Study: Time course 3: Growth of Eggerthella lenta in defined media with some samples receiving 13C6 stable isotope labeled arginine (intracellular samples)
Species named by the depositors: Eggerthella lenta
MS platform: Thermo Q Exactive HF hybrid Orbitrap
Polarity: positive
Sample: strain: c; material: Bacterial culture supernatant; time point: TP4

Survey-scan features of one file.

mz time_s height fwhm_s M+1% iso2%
145.170 62 2.4e7 2 7 -
116.107 62 1.4e7 2 - -
100.112 62 8.4e6 2 - -
114.092 62 4.8e6 2 - -
157.134 62 4.7e6 2 - -
117.139 62 4.0e6 2 - -
159.150 62 2.9e6 2 - -
96.081 62 2.7e6 2 - -
144.139 62 1.9e6 2 - -
199.976 62 1.6e6 3 - -
171.186 62 1.3e6 2 - -
88.076 62 1.2e6 2 - -
158.949 62 9.6e5 2 - -
158.165 62 9.6e5 2 - -
143.154 62 8.4e5 2 - -
212.165 62 7.4e5 4 - -
141.959 63 9.7e7 3 3 3
287.889 63 2.6e7 5 7 8
97.969 63 2.3e7 10 2 1
526.432 63 1.2e7 2 30 -
336.327 63 8.6e6 2 26 -
399.395 63 8.4e6 2 26 -
113.964 63 7.9e6 14 - -
139.963 63 6.1e6 10 - -
246.863 63 4.4e6 3 4 6
285.894 63 3.2e6 4 - -
482.406 63 3.2e6 2 28 -
540.448 63 3.1e6 2 31 -
415.390 63 2.8e6 3 - -
140.962 63 2.5e6 9 - -
468.390 63 2.4e6 2 - -
142.959 63 2.0e6 10 - -
318.793 63 1.8e6 3 - -
72.937 63 1.6e6 15 - -
392.793 63 1.6e6 4 - -
95.974 63 1.4e6 9 - -
286.892 63 1.3e6 6 - -
264.873 63 1.3e6 4 - -
98.961 63 1.2e6 4 - -
276.181 63 1.2e6 2 - -
290.196 63 1.1e6 2 - -
538.724 63 1.1e6 4 - -
364.798 63 1.0e6 3 - -
100.932 63 8.4e5 14 - -
464.723 63 8.0e5 3 - -
460.270 63 1.2e8 2 29 5
144.982 63 6.3e7 5 4 46
415.212 63 1.9e7 2 25 -
103.956 63 1.1e7 4 2 38
570.458 63 9.5e6 2 29 8
159.969 63 8.9e6 19 - -
488.301 63 6.8e6 2 28 -
184.986 63 6.5e6 52 6 -
512.417 63 5.1e6 3 - -
305.900 63 3.3e6 4 - -
121.966 63 3.2e6 4 - -
150.092 63 2.7e6 2 - -
163.133 63 2.6e6 4 7 -
119.086 63 2.4e6 2 - -
370.332 63 2.1e6 3 22 -
433.820 63 1.9e6 4 - -
123.965 63 1.5e6 4 - -
140.996 63 1.4e6 53 - -
131.962 63 1.3e6 4 - -
359.819 63 1.3e6 4 - -
115.066 63 1.3e6 2 - -
145.955 63 1.2e6 7 - -
326.921 63 9.5e5 7 - -
115.068 63 9.3e5 2 - -
368.316 63 9.2e5 2 - -
91.054 63 8.2e5 3 - -
254.212 63 7.8e5 2 - -
432.239 64 4.3e7 2 27 4
273.254 64 1.1e7 3 14 -
556.443 64 4.3e6 2 30 -
240.196 64 1.9e6 3 - -
628.500 64 1.9e6 2 44 -
207.159 64 1.2e6 2 - -
123.081 64 1.1e6 3 - -
199.133 64 1.0e6 3 - -
350.306 64 8.6e5 2 - -
285.254 64 7.7e5 2 - -
242.212 64 7.6e5 2 - -
228.196 65 3.4e7 3 12 -
404.207 65 4.6e6 2 24 -
614.485 65 4.5e6 2 37 -
279.094 65 4.2e6 2 - -
214.080 65 1.8e6 10 - -
211.170 65 8.6e5 3 - -
214.180 65 1.1e7 2 13 -
658.511 65 3.4e6 2 40 -
259.238 65 3.2e6 2 - -
600.469 65 2.5e6 2 - -
387.181 65 2.3e6 2 - -
219.187 66 2.1e7 2 13 -
702.537 66 2.2e6 2 41 -
644.495 66 1.7e6 2 - -
152.107 66 1.3e6 3 - -
688.521 66 1.3e6 2 - -
251.186 66 1.1e7 2 13 -
200.165 66 2.0e6 2 - -
448.338 66 1.6e6 2 50 -
296.244 66 1.3e6 2 - -
372.348 66 1.1e6 3 - -
256.300 67 5.2e7 2 18 1
244.191 67 1.7e7 3 14 -
194.118 67 1.5e7 2 11 -
226.180 67 1.2e7 2 13 -
341.280 67 7.0e6 2 21 -
235.191 67 6.1e6 2 12 -
193.144 67 3.4e6 2 - -
216.196 67 3.4e6 2 - -
100.076 67 3.1e6 7 - -
284.332 67 2.8e6 2 - -
102.091 67 2.7e6 2 - -
110.020 67 2.5e6 3 - -
230.248 67 2.3e6 2 - -
289.249 67 2.1e6 2 - -
332.332 67 2.0e6 2 - -
388.343 67 1.8e6 2 - -
238.202 67 1.6e6 2 - -
437.374 67 1.6e6 2 25 -
186.149 67 1.6e6 3 12 -
386.327 67 1.5e6 2 - -
181.989 67 1.5e6 27 - -
89.507 67 1.4e6 2 - -
128.107 67 1.4e6 2 - -
352.321 67 1.4e6 3 23 -
178.108 67 1.2e6 2 - -
237.233 67 1.1e6 2 - -
172.133 67 9.8e5 2 - -
272.222 67 9.6e5 2 - -
237.170 67 8.6e5 2 - -
314.306 67 8.5e5 2 - -
342.337 67 8.1e5 2 - -
470.351 67 7.8e5 2 63 -
242.176 67 7.7e5 3 - -
258.279 67 7.4e5 2 - -
214.090 68 3.7e8 12 11 4
231.117 68 2.1e7 11 10 4
158.027 68 1.7e7 12 6 4
118.065 68 1.1e7 12 8 2
98.512 68 7.0e6 3 - -
212.075 68 2.4e6 5 11 28
230.175 68 2.2e6 3 - -
302.269 68 2.0e6 3 - -
212.165 68 1.8e6 3 - -
116.071 68 1.6e6 6 - -
209.138 68 1.0e6 2 - -
355.041 68 9.7e5 10 - -
402.358 68 9.6e5 2 - -
124.087 68 8.2e5 11 - -
330.301 68 8.1e5 2 - -
221.175 68 8.1e5 2 - -
166.087 68 9.8e5 7 - -
132.102 69 3.6e6 62 - -
214.078 69 2.4e6 12 - -
196.170 69 3.2e7 348 - -
214.074 69 9.0e5 10 - -
141.959 71 5.6e7 2 - -
100.076 71 7.5e6 4 4 -
98.512 71 1.4e6 3 - -
154.123 71 1.3e6 2 - -
250.973 71 7.8e5 3 - -
396.903 71 7.6e5 4 14 -
139.123 72 9.4e6 4 9 -
210.197 72 6.2e6 4 11 -
111.092 72 2.9e6 4 8 -
141.139 72 2.5e6 3 5 -
70.065 72 1.9e6 4 - -
185.165 72 1.6e6 4 11 -
193.170 72 1.5e6 6 16 -
157.134 72 1.3e6 3 - -
182.165 72 1.2e6 4 13 -
96.081 72 9.3e5 9 - -
212.212 72 9.0e5 4 - -
182.985 73 5.7e7 45 4 -
144.982 73 3.4e7 5 - -
146.981 73 1.5e7 5 - -
97.969 73 1.4e7 14 - -
328.916 73 7.2e6 14 9 10
167.155 73 6.6e6 6 10 -
180.990 73 3.3e6 45 - -
113.107 73 2.6e6 4 7 -
186.981 73 2.5e6 60 5 -
143.959 73 2.2e6 45 4 -
199.976 73 1.4e6 7 - -
359.819 73 1.2e6 7 13 -
318.793 73 9.4e5 6 7 -
195.186 73 9.0e5 7 19 -
150.128 73 7.6e5 6 - -
169.170 73 7.6e5 7 14 -
138.996 73 5.7e6 26 4 2
139.988 73 2.3e6 52 4 36
98.512 74 4.1e6 3 - -
273.032 74 1.8e6 2 - -
110.020 74 1.6e6 4 - -
377.936 74 9.1e5 1 - -
154.123 74 2.2e6 3 8 -
214.016 75 1.2e6 3 - -
